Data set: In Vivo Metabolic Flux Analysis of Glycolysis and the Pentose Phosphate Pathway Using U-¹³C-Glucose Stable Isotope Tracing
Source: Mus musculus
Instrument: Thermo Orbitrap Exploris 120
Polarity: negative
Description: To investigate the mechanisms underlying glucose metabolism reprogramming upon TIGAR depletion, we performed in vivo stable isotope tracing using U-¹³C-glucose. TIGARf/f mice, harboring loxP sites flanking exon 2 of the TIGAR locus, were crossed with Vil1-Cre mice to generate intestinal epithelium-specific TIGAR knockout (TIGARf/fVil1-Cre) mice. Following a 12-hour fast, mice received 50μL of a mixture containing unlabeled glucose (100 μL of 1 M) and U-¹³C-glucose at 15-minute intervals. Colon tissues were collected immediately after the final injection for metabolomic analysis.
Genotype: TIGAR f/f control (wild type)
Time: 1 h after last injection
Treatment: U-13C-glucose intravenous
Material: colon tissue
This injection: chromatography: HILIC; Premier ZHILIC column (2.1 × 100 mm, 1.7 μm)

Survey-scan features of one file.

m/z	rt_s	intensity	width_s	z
195.811	193	9.7e5	4	-
143.869	193	6.4e5	1	-
174.829	193	2.5e5	2	-
171.889	193	1.7e5	2	-
226.996	193	1.6e6	3	-
170.833	193	1.2e6	2	-
153.869	193	1.0e6	3	-
173.009	193	9.7e5	1	1
155.866	193	7.3e5	4	-
199.805	193	7.1e5	4	-
191.858	193	6.5e5	2	-
172.830	193	5.9e5	3	-
191.020	193	5.6e5	1	-
129.039	193	5.3e5	1	-
145.866	193	5.1e5	1	-
186.925	193	4.6e5	1	-
293.176	193	4.2e5	1	-
193.854	193	3.4e5	2	-
191.857	193	3.2e5	2	-
258.837	193	3.0e5	1	-
172.832	193	2.6e5	2	-
145.864	193	2.5e5	2	-
256.836	193	2.3e5	1	-
255.837	193	2.0e5	1	-
236.105	193	1.9e5	1	-
147.861	193	1.9e5	2	-
300.749	193	1.7e5	3	-
128.892	194	1.4e6	1	-
268.801	194	5.0e5	2	-
150.887	194	4.2e5	2	-
208.845	194	3.7e5	2	-
266.804	194	3.7e5	2	-
284.775	194	3.7e5	2	-
152.884	194	3.3e5	2	-
199.072	194	2.9e5	2	-
215.033	194	2.8e5	3	-
286.772	194	2.7e5	2	-
208.986	194	2.4e5	3	-
282.778	194	2.3e5	2	-
236.799	194	2.3e5	2	-
212.839	194	2.0e5	2	-
112.988	194	1.9e5	4	-
130.042	194	1.8e5	2	-
402.117	194	1.8e5	2	-
262.784	194	1.6e5	2	-
232.802	194	1.6e5	2	-
200.806	194	1.1e6	2	-
132.900	194	9.7e5	7	-
191.020	194	9.5e5	2	-
159.905	194	8.7e5	2	1
198.809	194	7.5e5	2	-
202.803	194	5.4e5	2	-
210.842	194	3.7e5	2	-
219.845	194	3.3e5	2	-
110.899	194	3.2e5	10	-
270.798	194	3.0e5	2	-
180.856	194	2.7e5	5	-
159.845	194	1.8e5	2	-
221.053	194	1.7e5	2	-
160.936	194	1.6e5	1	-
228.804	194	1.6e5	3	-
119.035	194	1.6e5	5	-
302.746	194	1.6e5	2	-
504.263	194	1.6e5	4	-
202.079	194	1.3e6	8	-
220.093	194	1.2e6	2	-
180.860	194	1.1e6	10	-
218.086	194	1.0e6	2	-
219.090	194	8.6e5	2	-
350.109	194	8.2e5	4	1
169.831	194	7.7e5	3	-
177.860	194	6.8e5	6	-
208.935	194	6.7e5	3	-
195.906	194	5.8e5	2	-
108.902	194	4.4e5	10	-
179.860	194	4.1e5	10	-
272.883	194	3.8e5	1	-
201.071	194	3.6e5	5	-
87.009	194	3.5e5	3	-
221.096	194	3.3e5	2	-
455.085	194	3.2e5	3	-
286.912	194	2.8e5	2	-
257.819	194	2.5e5	2	-
255.822	194	2.4e5	2	-
234.921	194	2.4e5	2	-
192.911	194	2.2e5	2	-
294.993	194	2.1e5	3	-
176.895	194	1.9e5	2	-
308.125	194	1.8e5	2	-
181.857	194	1.7e5	2	-
160.842	195	8.2e5	4	-
96.922	195	5.6e5	4	-
359.125	195	4.1e5	4	-
176.859	195	4.0e5	5	-
197.032	195	3.0e5	2	-
221.842	195	2.2e5	2	-
203.087	195	8.2e5	5	-
137.892	195	6.6e5	3	-
345.178	195	3.3e5	2	1
161.842	195	1.6e5	4	-
